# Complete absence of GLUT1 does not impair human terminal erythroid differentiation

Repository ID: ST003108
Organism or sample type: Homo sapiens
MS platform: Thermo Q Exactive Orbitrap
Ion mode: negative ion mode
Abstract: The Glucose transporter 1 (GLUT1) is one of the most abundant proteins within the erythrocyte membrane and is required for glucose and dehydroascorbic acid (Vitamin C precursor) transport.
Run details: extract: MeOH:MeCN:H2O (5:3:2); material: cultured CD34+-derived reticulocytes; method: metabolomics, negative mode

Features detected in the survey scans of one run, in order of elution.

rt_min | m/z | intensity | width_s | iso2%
2.78 | 237.1490 | 5.6e3 | 5 | -
2.78 | 331.2837 | 5.5e3 | 5 | -
2.78 | 99.0071 | 5.1e3 | 3 | -
2.78 | 150.0005 | 9.7e3 | 18 | -
2.78 | 240.0763 | 7.0e3 | 4 | -
2.78 | 216.0540 | 6.2e3 | 12 | -
2.79 | 530.3245 | 1.5e4 | 4 | -
2.79 | 786.6719 | 1.1e4 | 36 | -
2.79 | 705.9805 | 1.1e4 | 6 | -
2.79 | 780.5170 | 5.4e3 | 3 | -
2.79 | 183.1015 | 4.9e3 | 2 | -
2.79 | 183.0037 | 4.9e3 | 4 | -
2.80 | 403.3244 | 6.4e4 | 64 | -
2.80 | 617.4815 | 5.0e4 | 13 | -
2.80 | 688.4920 | 8.8e3 | 20 | -
2.80 | 548.4239 | 7.8e3 | 4 | -
2.80 | 150.0078 | 6.2e3 | 5 | -
2.80 | 160.9419 | 6.1e3 | 2 | -
2.80 | 282.2517 | 5.8e3 | 5 | -
2.80 | 754.5741 | 5.7e3 | 2 | -
2.80 | 229.1075 | 5.7e3 | 7 | -
2.80 | 122.0313 | 6.8e3 | 10 | -
2.80 | 92.9264 | 4.5e3 | 3 | -
2.81 | 672.4536 | 8.6e3 | 11 | -
2.81 | 387.2932 | 8.1e3 | 17 | -
2.81 | 361.2778 | 5.3e3 | 4 | -
2.82 | 407.3161 | 3.3e4 | 3 | -
2.82 | 436.2826 | 1.1e4 | 8 | -
2.82 | 271.1184 | 8.0e3 | 8 | -
2.82 | 130.9427 | 7.2e3 | 5 | -
2.82 | 549.3825 | 5.6e3 | 7 | -
2.82 | 768.5292 | 5.1e3 | 4 | -
2.82 | 305.2482 | 5.1e4 | 2 | -
2.82 | 191.1067 | 2.4e4 | 13 | -
2.82 | 507.1898 | 2.1e4 | 2 | -
2.82 | 431.2179 | 2.1e4 | 7 | -
2.82 | 692.9725 | 9.9e3 | 7 | -
2.82 | 161.0442 | 9.0e3 | 27 | -
2.82 | 159.0470 | 9.0e3 | 9 | -
2.82 | 170.0447 | 8.5e3 | 15 | -
2.82 | 154.9642 | 8.4e3 | 9 | -
2.82 | 474.2217 | 8.3e3 | 4 | -
2.82 | 571.4362 | 8.0e3 | 3 | -
2.82 | 219.1018 | 7.7e3 | 3 | -
2.82 | 73.0278 | 7.0e3 | 6 | -
2.82 | 289.0867 | 7.0e3 | 5 | -
2.82 | 729.5628 | 6.8e3 | 7 | -
2.82 | 205.1588 | 6.1e3 | 4 | -
2.82 | 99.0435 | 6.1e3 | 12 | -
2.83 | 507.1209 | 9.6e3 | 13 | -
2.83 | 700.9833 | 7.6e3 | 3 | -
2.84 | 136.8971 | 3.3e4 | 4 | -
2.84 | 536.4065 | 1.1e4 | 20 | -
2.84 | 192.9255 | 8.2e3 | 2 | -
2.84 | 257.1390 | 7.0e3 | 6 | -
2.84 | 862.5547 | 6.8e3 | 4 | -
2.84 | 421.2955 | 3.3e4 | 2 | -
2.84 | 860.5435 | 2.8e4 | 14 | -
2.84 | 152.8852 | 2.6e4 | 8 | -
2.84 | 859.5354 | 1.2e4 | 2 | -
2.84 | 409.2541 | 8.7e3 | 16 | -
2.84 | 392.3195 | 7.2e3 | 14 | -
2.84 | 127.0386 | 6.0e3 | 8 | -
2.85 | 155.0004 | 8.8e3 | 23 | -
2.85 | 555.2659 | 5.3e3 | 3 | -
2.85 | 99.0071 | 4.6e3 | 4 | -
2.86 | 355.2851 | 2.9e4 | 2 | -
2.86 | 614.3577 | 5.1e4 | 15 | -
2.86 | 799.5498 | 2.4e4 | 3 | -
2.86 | 363.3269 | 1.7e4 | 4 | -
2.86 | 755.5264 | 1.2e4 | 6 | -
2.86 | 821.6464 | 1.1e4 | 5 | -
2.86 | 155.1065 | 8.8e3 | 4 | -
2.86 | 665.3166 | 8.0e3 | 2 | -
2.86 | 267.1435 | 7.1e3 | 3 | -
2.86 | 421.1481 | 6.9e3 | 4 | -
2.86 | 168.0290 | 6.5e3 | 13 | -
2.86 | 877.5086 | 5.9e3 | 3 | -
2.86 | 357.1225 | 4.6e3 | 3 | -
2.87 | 341.2694 | 2.6e4 | 2 | -
2.87 | 481.3318 | 2.0e4 | 2 | -
2.87 | 136.9630 | 7.0e3 | 5 | -
2.87 | 647.3053 | 5.6e3 | 4 | -
2.88 | 529.2796 | 1.3e4 | 5 | -
2.89 | 399.3224 | 3.8e4 | 2 | -
2.89 | 413.3378 | 1.1e4 | 2 | -
2.90 | 399.2510 | 5.3e3 | 2 | -
2.91 | 677.4484 | 5.7e3 | 2 | -
2.92 | 615.3595 | 2.1e4 | 11 | -
2.92 | 462.2986 | 1.8e4 | 8 | -
2.92 | 131.9887 | 1.7e4 | 15 | -
2.92 | 363.1848 | 1.1e4 | 8 | -
2.92 | 238.9121 | 8.6e3 | 5 | -
2.92 | 241.1076 | 8.0e3 | 16 | -
2.92 | 237.1489 | 7.1e3 | 3 | -
2.92 | 72.9914 | 6.4e3 | 5 | -
2.92 | 457.2577 | 6.2e3 | 3 | -
2.92 | 68.0125 | 5.8e3 | 2 | -
2.92 | 100.9243 | 9.7e3 | 9 | -
2.92 | 92.9264 | 7.0e3 | 3 | -
2.92 | 153.0908 | 6.8e3 | 3 | -
2.92 | 700.5283 | 6.7e3 | 2 | -
2.93 | 688.4919 | 7.3e3 | 2 | -
2.94 | 551.1974 | 1.1e4 | 5 | -
2.94 | 152.0339 | 7.8e3 | 3 | -
2.94 | 511.4723 | 4.4e4 | 1 | -
2.94 | 427.2181 | 4.3e4 | 3 | -
2.94 | 323.2201 | 4.3e4 | 3 | -
2.94 | 118.8981 | 3.7e4 | 5 | -
2.94 | 337.2356 | 2.2e4 | 2 | -
2.94 | 313.1915 | 1.9e4 | 3 | -
2.94 | 742.4992 | 1.9e4 | 4 | -
2.94 | 195.9049 | 1.8e4 | 9 | -
2.94 | 120.8952 | 1.5e4 | 5 | -
2.94 | 261.0253 | 1.4e4 | 3 | -
2.94 | 616.3586 | 9.9e3 | 11 | -
2.94 | 236.0956 | 9.7e3 | 17 | -
2.94 | 211.1331 | 9.1e3 | 8 | -
2.94 | 279.1630 | 9.0e3 | 9 | -
2.94 | 391.2909 | 8.4e3 | 2 | -
2.94 | 887.5624 | 8.4e3 | 8 | -
2.94 | 131.0335 | 8.1e3 | 7 | -
2.94 | 367.2714 | 7.7e3 | 5 | -
2.94 | 101.9321 | 7.0e3 | 4 | -
2.95 | 417.3402 | 6.1e4 | 10 | -
2.95 | 118.9312 | 3.6e4 | 10 | -
2.95 | 671.9489 | 2.2e4 | 5 | -
2.95 | 561.4369 | 1.9e4 | 4 | -
2.95 | 613.5573 | 1.3e4 | 7 | -
2.95 | 683.9486 | 1.3e4 | 2 | -
2.95 | 549.3824 | 8.6e3 | 7 | -
2.95 | 97.0642 | 8.3e3 | 16 | -
2.96 | 684.9565 | 3.8e4 | 9 | -
2.96 | 763.5108 | 3.3e4 | 15 | -
2.96 | 618.4841 | 2.4e4 | 2 | -
2.96 | 897.8125 | 2.2e4 | 2 | -
2.96 | 705.4795 | 1.8e4 | 9 | -
2.96 | 573.3096 | 1.8e4 | 3 | -
2.96 | 861.5469 | 1.7e4 | 2 | -
2.96 | 125.0956 | 1.7e4 | 3 | -
2.96 | 495.3173 | 1.6e4 | 3 | -
2.96 | 475.3818 | 1.6e4 | 15 | -
2.96 | 696.9570 | 1.6e4 | 8 | -
2.96 | 529.1379 | 1.4e4 | 6 | -
2.96 | 185.1535 | 1.1e4 | 12 | -
2.96 | 760.5137 | 1.1e4 | 9 | -
2.96 | 329.1654 | 1.1e4 | 1 | -
2.96 | 239.1283 | 1.0e4 | 27 | -
2.96 | 596.1206 | 9.5e3 | 21 | -
2.96 | 752.5316 | 9.4e3 | 5 | -
2.96 | 593.3918 | 8.8e3 | 21 | -
2.96 | 474.2218 | 8.5e3 | 4 | -
2.96 | 571.1107 | 8.1e3 | 6 | -
2.96 | 299.1491 | 7.8e3 | 4 | -
2.96 | 163.0387 | 6.3e3 | 3 | -
2.96 | 127.0749 | 6.2e3 | 5 | -
2.96 | 700.4812 | 2.5e4 | 17 | -
2.96 | 709.4625 | 2.3e4 | 8 | -
2.96 | 413.3379 | 1.8e4 | 1 | -
2.96 | 581.3571 | 1.5e4 | 23 | -
2.96 | 138.8944 | 1.5e4 | 8 | -
2.96 | 734.4754 | 1.3e4 | 2 | -
2.96 | 421.2263 | 1.1e4 | 5 | -
2.96 | 171.0651 | 1.1e4 | 17 | -
2.96 | 886.5558 | 8.6e3 | 4 | -
2.96 | 159.1013 | 8.4e3 | 22 | -
2.96 | 761.5793 | 7.3e3 | 5 | -
2.96 | 155.1065 | 7.0e3 | 3 | -
2.97 | 161.9343 | 1.6e4 | 8 | -
2.97 | 231.0868 | 1.0e4 | 11 | -
2.98 | 212.9984 | 1.4e4 | 7 | -
2.98 | 327.2537 | 1.2e4 | 4 | -
2.98 | 173.1171 | 9.4e3 | 19 | -
2.99 | 353.1991 | 2.1e4 | 31 | -
2.99 | 150.0005 | 9.2e3 | 4 | -
2.99 | 73.0278 | 6.6e3 | 3 | -
2.99 | 663.4867 | 6.3e3 | 4 | -
3.00 | 686.4677 | 5.7e4 | 14 | -
3.00 | 723.9799 | 5.4e4 | 8 | -
3.00 | 722.4700 | 2.0e4 | 8 | -
3.00 | 692.9727 | 1.4e4 | 7 | -
3.00 | 736.4910 | 1.3e4 | 5 | -
3.00 | 211.1331 | 1.3e4 | 2 | -
3.00 | 130.9427 | 1.3e4 | 35 | -
3.00 | 704.5970 | 1.2e4 | 5 | -
3.00 | 559.3358 | 1.0e4 | 2 | -
3.00 | 394.2959 | 1.0e4 | 4 | -
3.00 | 158.0809 | 9.8e3 | 12 | -
3.00 | 833.6087 | 9.8e3 | 7 | -
3.00 | 166.0133 | 9.7e3 | 33 | -
3.00 | 562.3508 | 9.6e3 | 6 | -
3.00 | 791.5427 | 9.5e3 | 3 | -
3.00 | 125.8987 | 9.1e3 | 12 | -
3.00 | 843.5937 | 8.4e3 | 4 | -
3.00 | 257.1026 | 8.3e3 | 2 | -
3.00 | 759.6171 | 8.0e3 | 3 | -
3.00 | 243.1233 | 7.5e3 | 4 | -
3.00 | 673.4591 | 6.6e3 | 3 | -
3.00 | 169.0646 | 6.3e3 | 5 | -
3.00 | 98.9703 | 6.3e3 | 4 | -
